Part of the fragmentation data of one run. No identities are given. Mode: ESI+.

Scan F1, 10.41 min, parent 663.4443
{"mz": [158.0567, 226.9444, 248.0934, 291.2035, 363.3148, 390.2635, 471.0981, 497.5828, 661.4614, 661.5522], "intensity": [51, 55, 53, 47, 49, 47, 59, 49, 100, 52]}

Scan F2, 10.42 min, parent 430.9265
{"mz": [135.9348, 158.9642, 174.0982, 223.1124, 226.9496, 275.1719, 365.1893, 371.2197, 429.2793, 429.2946], "intensity": [13, 80, 14, 13, 100, 12, 19, 15, 31, 35]}

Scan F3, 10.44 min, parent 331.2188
{"mz": [109.1023, 123.0757, 193.1652, 211.1039, 240.2624, 271.1320, 273.1874, 289.1416, 329.1475, 329.1940], "intensity": [69, 72, 100, 61, 74, 61, 84, 69, 59, 72]}

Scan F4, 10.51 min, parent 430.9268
{"mz": [158.9662, 226.9560, 227.0274, 249.0966, 365.2016, 374.3063, 375.2189, 385.2283, 389.3095, 429.2364], "intensity": [100, 49, 46, 45, 49, 47, 43, 45, 44, 44]}

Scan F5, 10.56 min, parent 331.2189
{"mz": [99.0802, 111.0779, 119.0878, 139.0713, 155.0731, 231.1537, 246.1845, 284.1513, 286.1645, 299.1533], "intensity": [62, 100, 85, 62, 85, 70, 70, 63, 60, 78]}

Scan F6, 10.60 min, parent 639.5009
{"mz": [161.0576, 179.0705, 207.0635, 208.0685, 225.0753, 226.0810, 226.9458, 243.0874, 264.1193, 637.4527], "intensity": [7, 9, 14, 7, 100, 11, 4, 15, 4, 4]}

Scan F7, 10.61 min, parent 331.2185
{"mz": [91.0517, 115.0286, 183.0791, 188.1442, 216.1800, 242.1256, 261.1316, 272.2404, 315.1410, 329.1904], "intensity": [58, 56, 100, 52, 56, 79, 52, 64, 65, 58]}

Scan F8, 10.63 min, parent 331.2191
{"mz": [91.0514, 107.0823, 151.1126, 177.1357, 240.2661, 251.1391, 268.2546, 275.1208, 329.1498, 329.1909], "intensity": [90, 69, 78, 84, 78, 100, 76, 65, 88, 96]}

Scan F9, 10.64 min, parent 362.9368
{"mz": [90.9742, 158.9615, 162.0112, 186.1316, 233.0811, 249.1119, 361.1560, 361.2032, 361.2335, 361.2672], "intensity": [32, 59, 20, 24, 24, 27, 27, 27, 52, 100]}

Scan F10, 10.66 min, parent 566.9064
{"mz": [158.9657, 226.9511, 282.3092, 501.4367, 520.5784, 521.5861, 563.3782, 564.3817, 565.3379, 565.3727], "intensity": [21, 100, 16, 14, 33, 25, 16, 17, 15, 16]}

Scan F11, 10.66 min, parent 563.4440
{"mz": [158.9645, 226.9483, 337.1628, 449.2807, 450.2834, 504.4640, 520.5800, 561.3256, 561.3540, 561.4050], "intensity": [48, 100, 38, 32, 33, 33, 35, 71, 33, 45]}

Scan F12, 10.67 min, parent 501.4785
{"mz": [158.9624, 226.9535, 261.1641, 321.2014, 429.2841, 498.5698, 499.2926, 499.3440, 499.3781, 499.4475], "intensity": [100, 36, 36, 45, 35, 77, 41, 45, 73, 100]}

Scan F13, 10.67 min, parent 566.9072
{"mz": [158.9649, 226.9503, 282.3118, 520.5792, 529.3098, 548.5626, 548.5999, 564.3732, 564.4131, 565.3540], "intensity": [30, 100, 26, 36, 10, 10, 13, 24, 12, 18]}

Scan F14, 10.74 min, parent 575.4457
{"mz": [207.1736, 235.1682, 305.1742, 418.2468, 463.3022, 464.3043, 465.3093, 573.4481, 573.4842, 573.5020], "intensity": [13, 12, 14, 12, 100, 19, 12, 16, 15, 18]}

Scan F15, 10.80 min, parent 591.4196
{"mz": [137.1323, 265.1766, 309.1743, 459.3397, 477.3160, 529.4127, 554.3728, 588.4325, 589.4426, 591.4227], "intensity": [20, 31, 24, 22, 26, 23, 23, 20, 100, 48]}

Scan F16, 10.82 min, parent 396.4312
{"mz": [97.0999, 130.1156, 135.1166, 152.1425, 161.1314, 172.1697, 173.1728, 186.1875, 246.2780, 308.3277], "intensity": [9, 10, 8, 9, 10, 100, 13, 14, 9, 9]}

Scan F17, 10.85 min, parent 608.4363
{"mz": [123.0821, 149.0987, 255.2757, 291.1141, 311.1855, 321.1902, 376.3940, 563.4195, 605.3860, 606.8726], "intensity": [85, 73, 80, 87, 70, 78, 73, 73, 100, 73]}

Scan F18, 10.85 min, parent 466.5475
{"mz": [135.1117, 155.0033, 234.1920, 247.7948, 255.1231, 261.1315, 271.3183, 343.2214, 351.2023, 464.3042], "intensity": [59, 74, 59, 61, 64, 64, 71, 62, 74, 100]}

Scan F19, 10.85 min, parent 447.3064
{"mz": [277.1388, 341.1927, 357.2331, 389.2286, 401.2213, 402.3623, 444.3243, 445.1517, 445.3440, 445.3577], "intensity": [44, 32, 32, 42, 41, 39, 52, 36, 60, 100]}

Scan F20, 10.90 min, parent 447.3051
{"mz": [197.0788, 238.1585, 371.2098, 381.1731, 385.2914, 391.2250, 445.2441, 445.2786, 445.3196, 445.3595], "intensity": [36, 35, 56, 37, 39, 37, 63, 52, 100, 87]}

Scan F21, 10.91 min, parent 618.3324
{"mz": [315.0583, 317.0529, 333.0660, 334.0705, 335.0672, 521.2226, 522.2250, 523.2196, 577.2769, 615.5295], "intensity": [26, 17, 45, 19, 30, 100, 19, 29, 15, 16]}

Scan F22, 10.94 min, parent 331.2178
{"mz": [95.0856, 178.9980, 180.8320, 219.1281, 241.2624, 247.1188, 255.0788, 273.3089, 277.1457, 329.2013], "intensity": [100, 90, 78, 90, 88, 98, 98, 95, 76, 76]}

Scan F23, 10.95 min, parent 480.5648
{"mz": [148.9215, 151.0372, 193.0793, 209.1074, 273.1411, 433.2144, 449.2479, 477.3145, 477.7686, 477.8034], "intensity": [34, 35, 35, 35, 34, 35, 100, 64, 35, 36]}

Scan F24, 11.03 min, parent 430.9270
{"mz": [90.9769, 103.9907, 158.9650, 227.0882, 292.1701, 327.2203, 337.3386, 413.2042, 429.2588, 429.2986], "intensity": [28, 40, 100, 31, 29, 33, 31, 37, 31, 73]}

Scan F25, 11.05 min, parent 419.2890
{"mz": [169.0421, 185.0522, 191.1694, 333.1986, 343.7993, 349.2642, 385.1620, 417.2383, 417.2929, 417.3314], "intensity": [66, 68, 63, 63, 61, 68, 70, 100, 74, 86]}

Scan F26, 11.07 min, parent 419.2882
{"mz": [123.0402, 142.0696, 147.0493, 232.0943, 235.0875, 245.1474, 339.1652, 417.2143, 417.2961, 417.3868], "intensity": [61, 70, 59, 79, 61, 63, 71, 76, 81, 100]}

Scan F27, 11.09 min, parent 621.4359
{"mz": [216.9204, 226.9499, 474.4066, 483.2809, 484.3069, 510.5562, 511.5568, 520.5930, 539.5181, 619.3669], "intensity": [74, 82, 57, 61, 48, 100, 85, 66, 47, 70]}

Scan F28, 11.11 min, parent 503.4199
{"mz": [333.2045, 358.0058, 435.2393, 443.3001, 445.3416, 485.3919, 500.3746, 501.2813, 501.3908, 501.4606], "intensity": [30, 38, 30, 47, 32, 36, 50, 31, 100, 33]}

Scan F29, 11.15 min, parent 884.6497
{"mz": [226.9556, 310.1662, 362.9275, 450.2617, 494.5649, 495.5765, 583.4775, 690.5043, 881.6811, 881.7681], "intensity": [97, 68, 71, 47, 55, 55, 100, 51, 57, 63]}

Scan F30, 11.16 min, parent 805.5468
{"mz": [138.1063, 226.9526, 344.9140, 362.9275, 494.5665, 495.5655, 510.5595, 515.4103, 583.8863, 802.5725], "intensity": [30, 82, 31, 30, 100, 41, 35, 31, 30, 58]}

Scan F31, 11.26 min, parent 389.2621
{"mz": [125.0586, 133.0281, 179.0986, 187.1158, 193.0787, 193.1229, 299.1381, 301.1932, 340.2184, 387.2277], "intensity": [39, 32, 31, 32, 30, 30, 29, 33, 30, 100]}

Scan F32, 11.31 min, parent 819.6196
{"mz": [226.9560, 286.1800, 341.0276, 346.1809, 494.5618, 510.5676, 511.5725, 536.5698, 579.3912, 817.5867], "intensity": [98, 56, 40, 45, 79, 52, 62, 100, 41, 51]}

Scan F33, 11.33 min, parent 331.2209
{"mz": [74.8873, 123.0782, 133.0818, 147.0915, 263.1693, 265.1134, 274.1727, 275.1194, 329.1802, 329.2134], "intensity": [53, 56, 64, 77, 100, 94, 59, 61, 56, 55]}

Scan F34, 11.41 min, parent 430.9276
{"mz": [119.0071, 133.0883, 158.9644, 165.0584, 210.0958, 226.9553, 269.3029, 297.2386, 429.1603, 429.2957], "intensity": [17, 17, 100, 16, 15, 19, 15, 16, 21, 20]}

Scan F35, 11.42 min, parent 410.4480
{"mz": [127.8493, 158.1547, 158.1950, 159.1571, 172.1707, 173.1725, 186.1858, 277.1013, 298.3127, 408.2074], "intensity": [5, 100, 5, 16, 13, 5, 21, 5, 6, 6]}

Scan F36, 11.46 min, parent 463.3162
{"mz": [193.0828, 237.1171, 275.1755, 288.9361, 391.3216, 430.6639, 443.3687, 461.2747, 461.3005, 461.3593], "intensity": [42, 39, 46, 37, 39, 34, 39, 60, 72, 100]}

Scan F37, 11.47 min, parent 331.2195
{"mz": [91.0538, 123.0869, 212.1060, 232.1717, 240.2994, 252.7674, 263.1657, 278.2209, 316.2983, 329.1924], "intensity": [75, 93, 81, 100, 79, 72, 88, 84, 77, 81]}

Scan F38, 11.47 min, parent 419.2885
{"mz": [153.0508, 217.9988, 220.1256, 315.1100, 350.2306, 371.2694, 401.2824, 416.3079, 417.2444, 417.3004], "intensity": [53, 44, 47, 63, 50, 47, 44, 42, 80, 100]}

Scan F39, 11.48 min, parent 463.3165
{"mz": [121.1008, 179.1049, 195.1123, 215.1196, 249.1824, 277.1346, 327.1397, 337.0047, 461.2857, 461.3455], "intensity": [56, 43, 46, 48, 60, 61, 46, 46, 100, 54]}

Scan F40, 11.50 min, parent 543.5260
{"mz": [178.9893, 211.0529, 260.1115, 412.8526, 485.3889, 509.7876, 524.5609, 540.6096, 541.4977, 541.6054], "intensity": [62, 61, 36, 40, 36, 37, 47, 36, 100, 44]}

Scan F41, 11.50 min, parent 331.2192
{"mz": [109.1008, 151.8586, 165.0848, 195.0991, 197.1114, 263.1505, 268.1690, 329.1563, 329.1978, 329.2249], "intensity": [64, 58, 91, 100, 60, 91, 62, 73, 60, 76]}

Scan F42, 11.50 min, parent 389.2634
{"mz": [123.0829, 123.1138, 178.9766, 235.0930, 277.1874, 287.1464, 304.3024, 323.2252, 331.1889, 333.1741], "intensity": [73, 66, 79, 70, 66, 100, 71, 86, 77, 89]}

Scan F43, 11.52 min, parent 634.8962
{"mz": [158.9632, 226.9514, 294.1682, 294.9343, 321.2080, 369.2117, 377.2285, 497.2480, 572.4980, 631.5725], "intensity": [20, 100, 6, 10, 6, 6, 6, 8, 6, 7]}

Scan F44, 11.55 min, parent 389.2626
{"mz": [123.0441, 133.0233, 176.0404, 178.9897, 188.9797, 205.1221, 271.1960, 341.2024, 361.8851, 387.1916], "intensity": [100, 92, 88, 88, 88, 86, 90, 98, 84, 84]}

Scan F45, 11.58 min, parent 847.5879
{"mz": [182.1889, 184.1339, 185.1137, 186.1139, 188.0974, 226.9514, 338.2217, 505.8692, 685.4343, 686.4212], "intensity": [28, 37, 100, 41, 26, 25, 21, 23, 86, 23]}

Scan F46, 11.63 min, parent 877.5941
{"mz": [212.1209, 213.1086, 214.2534, 215.1257, 216.1255, 216.1988, 217.1032, 218.1108, 218.2095, 875.6063], "intensity": [25, 25, 18, 100, 18, 12, 63, 13, 13, 14]}

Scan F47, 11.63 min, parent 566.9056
{"mz": [158.9632, 185.1980, 226.9496, 352.1781, 362.9286, 481.3087, 563.3674, 564.3788, 565.2620, 565.3632], "intensity": [50, 7, 100, 7, 9, 7, 18, 22, 8, 10]}

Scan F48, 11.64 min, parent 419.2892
{"mz": [123.0858, 147.0899, 193.0807, 231.1396, 250.1140, 331.1843, 417.1530, 417.2042, 417.2816, 417.3456], "intensity": [48, 46, 48, 46, 49, 45, 45, 49, 100, 45]}

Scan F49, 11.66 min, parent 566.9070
{"mz": [158.9633, 226.9523, 282.3131, 510.5709, 511.5684, 520.5797, 563.3737, 564.3742, 564.6050, 565.3921], "intensity": [49, 100, 29, 17, 21, 12, 19, 18, 14, 14]}

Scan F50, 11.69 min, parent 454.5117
{"mz": [213.1030, 219.0567, 226.2496, 230.2576, 254.2812, 255.2901, 259.2802, 436.4832, 451.2599, 452.5036], "intensity": [17, 17, 60, 35, 100, 26, 17, 40, 32, 17]}

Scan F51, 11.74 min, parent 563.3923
{"mz": [137.0620, 158.9640, 226.9508, 272.1679, 282.3160, 505.2687, 560.3842, 560.4685, 561.3243, 561.3718], "intensity": [14, 43, 100, 14, 18, 13, 15, 17, 32, 26]}

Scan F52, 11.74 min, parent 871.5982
{"mz": [213.1471, 218.9334, 226.9494, 239.1275, 418.2701, 433.3091, 448.9215, 465.2136, 593.2753, 594.2574], "intensity": [50, 31, 51, 33, 30, 30, 32, 34, 100, 33]}

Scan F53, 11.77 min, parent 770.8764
{"mz": [111.1197, 226.9506, 294.9388, 330.7415, 362.9270, 419.2401, 430.9154, 585.4770, 768.6040, 768.6691], "intensity": [15, 87, 28, 15, 100, 19, 62, 14, 16, 15]}

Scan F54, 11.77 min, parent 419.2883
{"mz": [122.0972, 146.9824, 177.0833, 305.1727, 329.1846, 371.2433, 401.2855, 417.2334, 417.2635, 417.3663], "intensity": [56, 55, 60, 57, 91, 87, 100, 93, 81, 83]}

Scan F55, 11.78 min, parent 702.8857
{"mz": [158.9635, 226.9503, 294.9411, 295.9528, 362.9258, 430.9142, 699.4430, 700.5380, 700.6006, 700.6949], "intensity": [14, 100, 16, 10, 46, 24, 11, 20, 12, 11]}

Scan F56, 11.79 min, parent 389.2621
{"mz": [123.0821, 133.0927, 151.1300, 167.0869, 191.0628, 287.1612, 304.1927, 329.1721, 387.1965, 387.2398], "intensity": [46, 58, 46, 44, 48, 48, 46, 46, 100, 99]}

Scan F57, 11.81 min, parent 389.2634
{"mz": [122.0929, 149.0189, 149.1380, 178.9876, 204.1071, 244.0998, 319.1788, 325.7479, 331.1803, 387.2361], "intensity": [42, 48, 40, 60, 41, 42, 40, 47, 44, 100]}

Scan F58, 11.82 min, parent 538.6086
{"mz": [198.9844, 205.1006, 240.2735, 254.2845, 282.3172, 283.3273, 501.3454, 515.9379, 535.3304, 536.5743], "intensity": [25, 26, 37, 49, 51, 27, 26, 31, 33, 100]}

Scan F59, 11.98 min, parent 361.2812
{"mz": [90.9746, 158.9635, 223.0912, 233.1065, 233.1581, 245.0771, 274.1852, 275.1352, 301.2258, 359.2079], "intensity": [38, 100, 41, 26, 31, 29, 26, 28, 29, 31]}

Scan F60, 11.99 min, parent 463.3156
{"mz": [177.0279, 219.1221, 237.1104, 265.1841, 277.1732, 289.2230, 292.1311, 321.1696, 461.2874, 461.3484], "intensity": [58, 59, 71, 59, 100, 63, 60, 62, 68, 60]}

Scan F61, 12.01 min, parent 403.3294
{"mz": [116.0475, 132.1102, 137.0744, 221.1224, 307.2499, 345.2396, 347.1775, 373.2057, 401.2762, 401.3192], "intensity": [54, 54, 56, 56, 55, 54, 100, 56, 82, 89]}

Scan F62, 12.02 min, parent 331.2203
{"mz": [119.0845, 124.0784, 151.8731, 162.1239, 178.0839, 182.0876, 185.1270, 222.1238, 315.2131, 329.1522], "intensity": [92, 90, 94, 76, 78, 69, 80, 67, 69, 100]}

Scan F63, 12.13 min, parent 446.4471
{"mz": [150.1285, 153.0494, 173.0278, 195.0977, 235.1355, 274.1186, 291.1888, 332.2341, 387.2811, 389.2973], "intensity": [76, 64, 66, 66, 100, 71, 79, 69, 66, 67]}

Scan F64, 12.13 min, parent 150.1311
{"mz": [107.0670, 110.0960, 119.0636, 120.0824, 133.0778, 134.0772, 134.0961, 135.0862, 135.1021, 148.1088], "intensity": [25, 22, 33, 51, 46, 41, 34, 28, 100, 27]}

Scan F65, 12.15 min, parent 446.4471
{"mz": [107.9733, 196.1112, 223.0970, 275.1217, 333.9382, 361.2928, 377.3063, 388.3304, 399.2341, 443.3461], "intensity": [55, 59, 65, 100, 79, 55, 54, 56, 54, 66]}

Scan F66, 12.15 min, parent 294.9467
{"mz": [90.9758, 95.0837, 111.0778, 123.1131, 124.0535, 153.0521, 158.9610, 160.1450, 254.1865, 293.1646], "intensity": [30, 36, 35, 33, 40, 30, 100, 42, 35, 86]}

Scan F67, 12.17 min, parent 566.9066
{"mz": [158.9646, 226.9514, 227.9603, 270.3187, 282.3158, 511.5500, 522.5728, 563.3792, 564.3888, 565.3683], "intensity": [17, 100, 18, 9, 10, 11, 12, 19, 13, 10]}

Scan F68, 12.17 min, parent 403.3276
{"mz": [161.0181, 191.0305, 233.0795, 250.1322, 253.1347, 255.1590, 313.2024, 332.2173, 347.2054, 401.2990], "intensity": [54, 49, 60, 53, 51, 91, 100, 51, 55, 75]}

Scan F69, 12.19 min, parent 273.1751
{"mz": [91.0536, 135.0021, 147.0788, 176.1442, 184.1093, 188.1469, 200.1537, 227.8907, 243.1642, 257.2226], "intensity": [68, 61, 68, 64, 59, 49, 100, 56, 51, 68]}

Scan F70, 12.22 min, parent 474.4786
{"mz": [116.0522, 123.8692, 172.1165, 173.1191, 289.2218, 291.0831, 319.1313, 363.2502, 409.1772, 429.2332], "intensity": [39, 40, 100, 47, 39, 45, 42, 40, 39, 39]}

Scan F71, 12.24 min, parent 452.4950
{"mz": [223.0965, 226.2483, 227.2578, 228.2266, 230.2462, 253.0734, 254.2887, 256.2642, 409.2662, 436.4869], "intensity": [35, 74, 61, 48, 77, 36, 38, 100, 36, 46]}

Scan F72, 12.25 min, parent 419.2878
{"mz": [135.0862, 165.0540, 223.1054, 245.1636, 359.1782, 361.1949, 401.3087, 417.2021, 417.2537, 417.2921], "intensity": [58, 47, 54, 57, 70, 48, 62, 64, 99, 100]}

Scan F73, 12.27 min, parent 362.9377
{"mz": [90.9762, 135.0054, 158.9628, 159.9636, 226.9495, 226.9782, 248.7295, 301.1355, 361.2274, 361.2708], "intensity": [50, 21, 84, 20, 56, 23, 21, 26, 86, 100]}

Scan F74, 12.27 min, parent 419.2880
{"mz": [137.0551, 155.0183, 169.0506, 236.1395, 293.1377, 319.1844, 334.1708, 371.2378, 417.2446, 417.2892], "intensity": [76, 79, 86, 76, 97, 73, 91, 100, 97, 87]}

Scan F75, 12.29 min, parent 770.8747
{"mz": [158.9651, 159.0114, 175.9123, 226.9523, 235.1318, 251.1246, 362.9271, 364.9306, 430.9142, 512.2739], "intensity": [24, 21, 16, 100, 16, 20, 98, 18, 53, 18]}

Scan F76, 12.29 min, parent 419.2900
{"mz": [111.0109, 189.0275, 281.1467, 335.2167, 359.2837, 401.1867, 401.2617, 401.3093, 417.2562, 417.3405], "intensity": [63, 91, 77, 74, 63, 71, 67, 70, 100, 76]}

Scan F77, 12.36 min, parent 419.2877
{"mz": [90.9795, 153.0519, 207.1317, 321.2473, 358.2325, 400.2014, 401.2970, 402.3184, 417.2956, 417.3765], "intensity": [46, 53, 43, 42, 68, 49, 46, 48, 100, 65]}

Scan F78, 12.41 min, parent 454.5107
{"mz": [123.0868, 189.0137, 226.2527, 230.2455, 251.1371, 254.2824, 279.1677, 318.9904, 389.3004, 452.2506], "intensity": [43, 43, 62, 58, 43, 100, 42, 41, 40, 62]}

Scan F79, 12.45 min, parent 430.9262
{"mz": [123.0870, 158.9630, 159.9667, 226.9564, 275.1258, 321.2022, 361.2356, 402.1005, 429.2645, 429.3185], "intensity": [10, 100, 9, 13, 9, 9, 11, 9, 13, 16]}

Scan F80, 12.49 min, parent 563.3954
{"mz": [119.0855, 158.9622, 226.9514, 227.9604, 282.3188, 284.2942, 560.8580, 561.3164, 561.4175, 561.4527], "intensity": [11, 22, 100, 12, 21, 22, 12, 15, 18, 16]}

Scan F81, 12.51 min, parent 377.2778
{"mz": [107.9661, 121.0562, 181.0893, 198.0757, 226.9426, 240.9969, 241.0398, 317.2154, 362.1448, 375.2487], "intensity": [47, 48, 45, 54, 49, 45, 47, 69, 46, 100]}

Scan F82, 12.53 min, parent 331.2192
{"mz": [97.0661, 107.0522, 117.0681, 121.0872, 122.0977, 123.0783, 123.1136, 173.1282, 271.1460, 329.1882], "intensity": [83, 54, 71, 51, 56, 49, 57, 53, 100, 54]}

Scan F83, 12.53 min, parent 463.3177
{"mz": [121.1013, 134.9852, 182.1923, 190.9290, 226.9544, 319.1157, 373.3094, 461.2564, 461.3017, 461.3606], "intensity": [49, 48, 53, 56, 63, 51, 71, 74, 100, 79]}

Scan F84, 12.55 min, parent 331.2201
{"mz": [132.0829, 176.1161, 184.1076, 196.1010, 201.0992, 229.0984, 240.2734, 269.1998, 311.2682, 315.1993], "intensity": [88, 91, 95, 72, 100, 84, 81, 93, 74, 77]}

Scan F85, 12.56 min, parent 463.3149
{"mz": [123.0409, 186.0843, 193.0875, 347.1618, 375.1578, 461.2293, 461.2477, 461.3229, 461.3587, 461.7632], "intensity": [64, 49, 73, 57, 64, 100, 64, 84, 63, 51]}

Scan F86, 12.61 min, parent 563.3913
{"mz": [63.9730, 158.9654, 226.9505, 282.2513, 282.3057, 284.2947, 349.2143, 500.4261, 561.3306, 561.3577], "intensity": [11, 21, 100, 12, 32, 13, 13, 11, 25, 34]}

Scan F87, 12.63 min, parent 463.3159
{"mz": [137.1391, 142.0608, 197.0460, 310.3578, 377.1968, 405.2127, 459.6973, 461.2742, 461.3265, 461.3579], "intensity": [29, 25, 29, 27, 33, 26, 25, 100, 34, 64]}

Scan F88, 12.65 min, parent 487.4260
{"mz": [137.1000, 156.9180, 216.9199, 223.1394, 238.1143, 353.1463, 431.3541, 445.2501, 471.3537, 484.2878], "intensity": [79, 62, 87, 75, 74, 72, 72, 72, 85, 100]}

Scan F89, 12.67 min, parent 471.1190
{"mz": [56.9590, 116.0506, 132.9841, 135.1210, 172.1151, 173.0776, 226.2590, 277.1389, 405.1859, 469.3095], "intensity": [37, 52, 52, 31, 100, 34, 29, 28, 31, 42]}

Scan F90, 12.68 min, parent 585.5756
{"mz": [193.0819, 226.2560, 243.9406, 375.3120, 451.2555, 473.4018, 529.4539, 583.3861, 583.5356, 583.8908], "intensity": [69, 39, 61, 39, 57, 47, 42, 74, 68, 100]}

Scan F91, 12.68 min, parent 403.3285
{"mz": [121.1006, 138.0308, 164.1160, 235.0945, 245.1732, 301.2493, 343.2166, 345.1933, 401.2152, 401.3053], "intensity": [27, 28, 27, 28, 28, 27, 28, 32, 38, 100]}

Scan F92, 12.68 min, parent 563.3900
{"mz": [158.9660, 159.1842, 226.9501, 282.3133, 283.3226, 427.3105, 561.3173, 561.3633, 561.3895, 561.4019], "intensity": [38, 15, 100, 20, 14, 13, 25, 21, 13, 25]}

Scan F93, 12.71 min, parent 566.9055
{"mz": [123.0386, 158.9626, 226.9503, 282.3142, 294.9375, 335.1889, 520.5788, 563.3685, 564.3759, 565.3730], "intensity": [6, 32, 100, 14, 6, 7, 9, 13, 14, 11]}

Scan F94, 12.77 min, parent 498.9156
{"mz": [158.9632, 196.1026, 226.9501, 227.1249, 430.1745, 495.5556, 496.3385, 496.5666, 496.8416, 497.3522], "intensity": [100, 16, 35, 13, 12, 25, 14, 24, 23, 15]}

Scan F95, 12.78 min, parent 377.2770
{"mz": [125.0896, 223.0907, 251.1206, 289.2629, 318.1973, 319.1923, 321.2008, 321.2436, 375.2266, 375.2495], "intensity": [39, 40, 40, 39, 38, 38, 49, 46, 52, 100]}

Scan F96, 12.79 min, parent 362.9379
{"mz": [97.0289, 158.9647, 223.0979, 226.0776, 226.9512, 294.1528, 305.2123, 361.1678, 361.2226, 361.2687], "intensity": [15, 100, 15, 18, 50, 20, 28, 34, 57, 49]}

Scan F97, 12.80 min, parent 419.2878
{"mz": [217.0423, 247.1355, 277.1702, 283.1533, 291.1677, 293.1376, 321.2134, 349.2041, 401.3152, 417.2487], "intensity": [61, 66, 70, 62, 68, 100, 71, 66, 61, 84]}

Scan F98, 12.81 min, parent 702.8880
{"mz": [226.9497, 226.9890, 270.9774, 294.9392, 362.9255, 699.4641, 699.5555, 699.6165, 699.6540, 700.6216], "intensity": [100, 7, 12, 19, 28, 7, 12, 12, 9, 8]}

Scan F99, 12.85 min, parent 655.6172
{"mz": [226.9271, 226.9536, 243.9428, 348.2284, 376.2164, 451.2570, 585.4811, 653.4173, 653.5003, 653.5256], "intensity": [66, 73, 100, 65, 63, 67, 81, 97, 70, 59]}

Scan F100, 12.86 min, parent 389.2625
{"mz": [149.0918, 188.9754, 235.1378, 273.1347, 303.1392, 319.2287, 331.2029, 341.2010, 387.2307, 387.2878], "intensity": [56, 61, 60, 55, 58, 100, 58, 60, 73, 71]}

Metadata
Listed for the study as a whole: Acropora, Porites
Instrument: maXis
Study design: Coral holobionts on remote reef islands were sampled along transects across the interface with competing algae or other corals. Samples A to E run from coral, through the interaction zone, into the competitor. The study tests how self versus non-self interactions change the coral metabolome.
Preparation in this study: Tissue discs extracted in 70% methanol/30% water; Bruker maXis qTOF, water-acetonitrile gradient with 0.1% formic acid, 0.5 ml/min, positive mode data-dependent MS/MS.
Sample: material: coral or algae tissue disc; setting: Flint island; method: maXis qTOF positive mode; extract: 70% methanol; transect sample: A
Dataset: Southern Line Islands Coral Interactions metabolome
